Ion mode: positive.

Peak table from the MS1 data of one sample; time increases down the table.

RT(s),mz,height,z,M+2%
9,384.833,6.1e1,-,-
12,138.974,5.5e1,-,-
14,380.835,5.8e1,-,-
21,147.932,6.6e1,-,-
21,380.828,5.7e1,-,-
23,380.834,5.9e1,-,-
26,117.961,7.2e1,-,-
28,383.833,6.2e1,-,-
28,186.969,2.2e2,-,-
29,147.936,8.4e1,-,-
31,380.832,6.8e1,-,-
32,186.974,1.9e2,-,-
35,384.832,6.2e1,-,-
37,383.830,6.2e1,-,-
38,186.970,2.2e2,-,-
40,117.958,8.0e1,-,-
42,429.839,9.0e1,-,-
43,432.848,1.1e2,-,-
43,739.763,6.0e1,-,-
43,286.914,5.7e1,-,-
43,241.993,1.4e2,-,-
43,384.919,1.3e2,-,-
43,401.892,1.3e2,-,-
43,268.943,8.0e1,-,-
43,152.035,6.2e1,-,-
43,386.902,5.9e1,-,-
44,243.010,1.6e2,-,-
44,640.859,1.6e2,-,-
44,530.847,1.4e2,-,-
44,314.911,1.4e2,-,-
44,529.848,1.2e2,-,-
44,384.914,1.1e2,-,-
44,560.826,1.1e2,-,-
44,542.861,9.9e1,-,-
44,170.064,9.8e1,-,-
44,284.917,9.5e1,-,-
44,383.917,9.0e1,-,-
44,607.825,8.3e1,-,-
44,466.857,8.2e1,-,-
44,615.815,7.6e1,-,-
